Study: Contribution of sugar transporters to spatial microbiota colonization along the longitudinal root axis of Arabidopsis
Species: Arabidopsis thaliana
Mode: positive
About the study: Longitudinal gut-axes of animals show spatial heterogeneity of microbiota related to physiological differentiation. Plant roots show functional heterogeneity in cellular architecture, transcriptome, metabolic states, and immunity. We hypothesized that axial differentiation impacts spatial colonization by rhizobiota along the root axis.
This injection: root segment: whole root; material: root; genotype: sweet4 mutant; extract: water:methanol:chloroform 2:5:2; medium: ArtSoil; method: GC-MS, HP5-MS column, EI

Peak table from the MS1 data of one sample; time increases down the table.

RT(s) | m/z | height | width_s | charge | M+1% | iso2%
675 | 173.0 | 2.5e3 | 2 | - | - | -
675 | 246.0 | 2.4e3 | 2 | - | - | -
675 | 206.0 | 2.0e3 | 2 | - | - | -
675 | 72.1 | 1.1e4 | 3 | - | - | -
675 | 132.0 | 6.6e3 | 3 | - | - | -
675 | 143.0 | 3.8e3 | 3 | - | - | -
675 | 215.0 | 2.0e3 | 3 | - | - | -
675 | 93.0 | 2.1e3 | 1 | - | - | -
676 | 154.1 | 5.3e3 | 2 | - | - | -
676 | 214.0 | 5.2e3 | 2 | - | - | -
676 | 228.1 | 3.8e3 | 2 | - | - | -
676 | 141.0 | 2.7e3 | 2 | - | - | -
676 | 80.0 | 2.4e3 | 4 | - | - | -
676 | 121.6 | 1.2e4 | 2 | - | - | -
676 | 140.1 | 9.3e3 | 2 | - | - | -
676 | 67.0 | 4.4e3 | 2 | - | - | -
676 | 112.0 | 3.9e3 | 2 | - | - | -
676 | 86.0 | 3.8e3 | 3 | - | - | -
676 | 273.1 | 3.8e3 | 2 | 1 | 30 | 17
676 | 85.0 | 3.4e3 | 3 | - | - | -
676 | 113.0 | 2.8e3 | 3 | - | - | -
676 | 124.0 | 2.3e3 | 2 | - | - | -
676 | 97.0 | 3.6e3 | 2 | - | - | -
676 | 93.9 | 3.5e3 | 3 | - | - | -
676 | 237.1 | 3.1e3 | 2 | - | - | -
676 | 107.8 | 2.3e3 | 2 | - | - | -
676 | 81.0 | 2.1e3 | 2 | - | - | -
676 | 161.0 | 1.9e3 | 6 | - | - | -
677 | 96.1 | 1.0e4 | 2 | - | - | -
677 | 61.0 | 9.9e3 | 2 | - | - | -
677 | 171.1 | 4.3e3 | 2 | - | - | -
677 | 82.0 | 3.8e3 | 2 | - | - | -
677 | 83.1 | 3.3e3 | 3 | - | - | -
677 | 170.0 | 2.7e3 | 3 | - | - | -
677 | 95.0 | 2.2e3 | 3 | - | - | -
677 | 283.1 | 1.9e3 | 2 | - | - | -
677 | 240.1 | 1.8e3 | 2 | - | - | -
677 | 186.0 | 3.6e3 | 2 | - | - | -
677 | 276.1 | 3.1e3 | 1 | - | - | -
677 | 254.0 | 2.3e3 | 2 | - | - | -
677 | 198.0 | 1.8e3 | 2 | - | - | -
677 | 297.1 | 2.4e3 | 2 | 1 | 23 | -
677 | 224.0 | 2.0e3 | 2 | - | - | -
679 | 232.1 | 5.1e3 | 2 | - | - | -
679 | 128.0 | 2.9e3 | 2 | - | - | -
679 | 204.0 | 1.9e3 | 3 | - | - | -
679 | 130.0 | 1.6e4 | 2 | - | - | -
679 | 142.0 | 1.5e4 | 2 | - | - | -
679 | 129.0 | 4.9e3 | 2 | - | - | -
679 | 102.0 | 3.2e3 | 2 | - | - | -
679 | 99.0 | 3.0e3 | 3 | - | - | -
679 | 219.1 | 2.6e3 | 2 | - | - | -
679 | 218.0 | 2.6e3 | 3 | - | - | -
679 | 221.0 | 2.3e3 | 2 | - | - | -
680 | 172.1 | 1.6e4 | 2 | - | - | -
680 | 133.0 | 1.3e4 | 2 | - | - | -
680 | 146.1 | 9.2e3 | 2 | - | - | -
680 | 144.1 | 7.5e3 | 2 | - | - | -
680 | 217.1 | 5.6e3 | 2 | - | - | -
680 | 144.8 | 5.6e3 | 2 | - | - | -
680 | 140.1 | 4.3e3 | 2 | - | - | -
680 | 101.0 | 4.0e3 | 2 | - | - | -
680 | 116.0 | 3.8e3 | 2 | - | - | -
680 | 68.0 | 3.3e3 | 2 | - | - | -
680 | 112.0 | 2.1e3 | 2 | - | - | -
680 | 160.0 | 1.8e3 | 2 | - | - | -
680 | 214.1 | 5.4e3 | 2 | - | - | -
680 | 114.0 | 4.0e3 | 2 | - | - | -
680 | 200.1 | 1.9e3 | 2 | - | - | -
682 | 299.0 | 4.3e3 | 2 | 1 | 22 | 17
682 | 144.0 | 7.2e3 | 2 | - | - | -
683 | 145.0 | 2.1e3 | 2 | - | - | -
683 | 215.1 | 5.3e3 | 2 | - | - | -
683 | 85.1 | 3.4e3 | 3 | - | - | -
683 | 157.1 | 1.6e4 | 2 | 1 | 17 | -
683 | 143.0 | 1.0e4 | 2 | - | - | -
683 | 109.1 | 8.3e3 | 2 | - | - | -
683 | 96.0 | 4.6e3 | 2 | - | - | -
683 | 95.1 | 3.6e3 | 2 | - | - | -
683 | 201.1 | 3.0e3 | 2 | - | - | -
683 | 83.1 | 1.5e4 | 2 | - | - | -
683 | 231.1 | 1.5e4 | 2 | 1 | 21 | 8
683 | 213.1 | 1.3e4 | 2 | 1 | 23 | -
683 | 111.1 | 1.3e4 | 2 | 1 | 15 | 30
683 | 115.1 | 9.9e3 | 2 | - | - | -
683 | 139.1 | 9.2e3 | 2 | 1 | 18 | 26
683 | 132.0 | 7.7e3 | 2 | - | - | -
683 | 216.1 | 7.1e3 | 2 | - | - | -
683 | 245.1 | 1.6e4 | 2 | 1 | 21 | 7
684 | 228.1 | 1.9e3 | 2 | - | - | -
684 | 171.0 | 1.1e4 | 2 | - | - | -
684 | 100.0 | 5.6e3 | 2 | - | - | -
684 | 199.0 | 3.4e3 | 2 | - | - | -
684 | 329.1 | 2.7e3 | 2 | - | - | -
684 | 172.0 | 2.5e3 | 2 | - | - | -
684 | 257.1 | 2.2e3 | 3 | - | - | -
686 | 186.0 | 2.3e3 | 2 | - | - | -
686 | 217.1 | 4.7e3 | 5 | - | - | -
687 | 221.0 | 2.9e3 | 2 | - | - | -
687 | 191.0 | 2.0e3 | 3 | - | - | -
